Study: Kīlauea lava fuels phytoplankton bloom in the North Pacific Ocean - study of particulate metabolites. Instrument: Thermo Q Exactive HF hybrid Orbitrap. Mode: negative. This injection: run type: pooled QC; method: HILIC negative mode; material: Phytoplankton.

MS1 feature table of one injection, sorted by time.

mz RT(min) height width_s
109.941 18.58 7.6e4 16
214.080 18.59 2.5e5 40
91.029 18.63 2.1e5 9
68.013 18.63 1.5e5 6
95.979 18.64 1.3e5 25
148.112 18.64 6.8e4 10
61.115 18.67 3.5e5 8
60.974 18.67 9.0e4 9
108.936 18.67 7.0e4 16
60.869 18.69 3.2e5 4
348.914 18.69 5.6e4 6
60.979 18.70 9.1e4 17
214.832 18.70 8.1e4 26
92.024 18.72 1.7e5 19
263.912 18.72 9.8e4 12
318.887 18.72 5.2e4 7
98.024 18.75 1.1e5 23
120.056 18.75 1.1e5 7
109.941 18.76 8.4e4 18
89.023 18.76 7.6e4 56
271.901 18.76 6.6e4 6
61.115 18.78 3.4e5 6
60.869 18.78 3.1e5 6
132.056 18.78 2.4e5 23
312.897 18.81 5.7e4 10
143.915 18.81 4.5e4 6
61.017 18.83 1.7e5 22
60.957 18.83 1.5e5 11
61.036 18.83 1.3e5 15
98.955 18.83 7.5e4 20
234.947 18.83 6.8e4 6
60.966 18.84 1.4e5 14
60.978 18.84 8.5e4 21
350.867 18.86 6.7e4 18
138.931 18.87 8.1e4 6
165.019 18.89 6.9e4 5
320.886 18.89 5.6e4 6
78.958 18.90 1.3e5 14
84.008 18.90 8.5e4 17
96.976 18.90 7.5e4 18
158.925 18.92 1.7e5 9
118.941 18.92 1.6e5 12
68.013 18.92 8.6e4 13
61.027 18.93 2.0e5 78
263.912 18.93 9.6e4 6
64.000 18.95 8.5e4 11
112.985 18.95 4.9e4 6
133.017 18.98 8.3e4 19
161.979 19.00 7.9e4 14
60.974 19.04 1.2e5 27
61.010 19.06 1.2e5 17
348.882 19.06 7.4e4 10
61.004 19.07 1.1e5 6
61.009 19.07 1.0e5 20
129.091 19.09 1.1e5 75
60.957 19.09 9.0e4 6
206.163 19.09 6.4e4 6
214.081 19.10 2.6e5 25
60.967 19.10 1.3e5 21
228.070 19.10 1.1e5 49
363.871 19.10 6.9e4 13
265.944 19.10 6.8e4 11
118.040 19.13 1.1e5 9
362.871 19.15 6.9e4 7
114.935 19.17 3.6e5 6
60.957 19.18 2.2e5 39
132.056 19.18 2.1e5 9
174.941 19.18 1.4e5 80
92.024 19.18 1.2e5 14
251.921 19.18 9.5e4 7
85.028 19.18 8.7e4 5
256.237 19.18 8.3e4 17
109.040 19.20 3.2e5 6
141.001 19.20 1.7e5 50
145.051 19.20 1.6e5 8
122.035 19.20 1.1e5 12
123.055 19.20 1.1e5 10
105.045 19.20 8.4e4 9
86.024 19.20 6.3e4 6
60.947 19.21 2.0e5 36
64.000 19.21 7.7e4 8
227.719 19.23 1.2e5 44
120.056 19.24 6.7e4 15
195.947 19.27 8.3e4 6
560.876 19.29 8.5e4 7
165.019 19.29 5.7e4 11
310.898 19.30 8.8e4 8
218.970 19.30 6.2e4 11
212.835 19.32 7.2e4 11
203.936 19.32 5.6e4 6
94.963 19.33 1.6e5 45
264.943 19.33 1.4e5 80
98.024 19.33 8.2e4 21
114.935 19.35 3.0e5 10
194.906 19.37 3.6e5 4
61.017 19.37 1.9e5 18
136.939 19.37 1.8e5 12
60.974 19.37 1.1e5 35
363.871 19.37 6.2e4 7
216.926 19.37 6.0e4 8
214.832 19.38 9.7e4 25
109.941 19.41 1.0e5 42
348.913 19.43 5.6e4 9
98.024 19.44 9.7e4 53
139.937 19.44 6.9e4 12
150.959 19.46 1.7e5 50
61.036 19.46 1.2e5 13
61.010 19.46 8.7e4 9
258.911 19.46 7.5e4 11
192.972 19.47 2.2e5 222
109.040 19.49 2.4e5 5
95.024 19.49 6.1e4 6
327.875 19.50 8.4e4 6
61.027 19.52 2.2e5 70
157.012 19.52 7.3e4 12
107.933 19.54 9.4e4 43
320.886 19.55 6.9e4 13
61.010 19.57 1.2e5 28
108.936 19.57 6.9e4 11
193.973 19.57 6.7e4 8
60.869 19.58 3.5e5 6
214.082 19.58 2.1e5 7
348.881 19.58 8.9e4 10
227.723 19.60 1.2e5 24
184.937 19.60 1.2e5 127
162.976 19.60 8.5e4 6
212.872 19.60 6.1e4 11
318.859 19.61 1.2e5 13
135.982 19.61 1.0e5 38
60.958 19.61 1.0e5 17
118.040 19.66 1.6e5 18
131.035 19.66 1.5e5 13
105.045 19.66 1.3e5 15
156.000 19.67 1.0e5 28
94.956 19.67 6.8e4 5
60.869 19.69 3.4e5 8
114.935 19.69 3.3e5 26
178.915 19.69 9.0e4 10
207.953 19.70 1.3e5 81
129.055 19.70 7.5e4 7
165.019 19.72 8.0e4 19
112.985 19.72 7.7e4 12
61.036 19.74 1.7e5 23
60.947 19.74 1.3e5 6
249.971 19.74 1.1e5 88
60.966 19.74 1.1e5 6
60.978 19.74 8.8e4 10
61.006 19.74 8.7e4 6
82.029 19.75 1.6e5 25
60.974 19.75 1.3e5 32
162.976 19.75 1.1e5 18
87.008 19.75 7.8e4 16
124.051 19.75 7.7e4 8
61.003 19.77 2.4e5 23
270.066 19.77 8.4e4 14
227.723 19.80 1.2e5 6
96.976 19.80 7.2e4 19
92.024 19.83 2.2e5 10
66.009 19.83 2.1e5 18
82.040 19.83 1.4e5 20
86.024 19.83 9.4e4 16
95.024 19.83 7.8e4 12
228.927 19.84 6.8e4 16
346.872 19.86 2.9e5 168
237.125 19.87 9.9e4 46
348.881 19.87 9.5e4 8
138.019 19.89 1.3e5 29
234.947 19.91 5.0e4 7
227.719 19.92 1.3e5 66
81.045 19.92 1.3e5 25
61.017 19.94 1.9e5 7
214.832 19.94 9.9e4 46
61.010 19.94 9.4e4 8
89.023 19.94 7.6e4 15
68.013 19.95 2.2e5 6
131.035 19.95 1.8e5 18
60.967 19.95 1.4e5 14
271.901 19.95 8.9e4 15
60.869 19.97 3.2e5 17
149.962 19.97 1.6e5 62
123.055 19.98 7.2e4 6
61.004 20.00 1.2e5 47
61.009 20.00 1.0e5 21
218.970 20.00 7.5e4 13
157.012 20.00 6.7e4 6
118.040 20.01 1.6e5 13
172.976 20.01 6.3e4 13
143.915 20.01 6.2e4 9
171.067 20.04 9.4e4 17
134.960 20.04 7.9e4 35
86.024 20.07 8.6e4 6
214.080 20.09 2.3e5 63
68.013 20.09 2.3e5 5
148.051 20.09 1.7e5 15
136.051 20.09 1.4e5 4
95.024 20.09 1.2e5 6
175.062 20.09 9.5e4 6
107.024 20.09 9.3e4 7
121.051 20.11 2.1e5 5
60.947 20.11 1.6e5 7
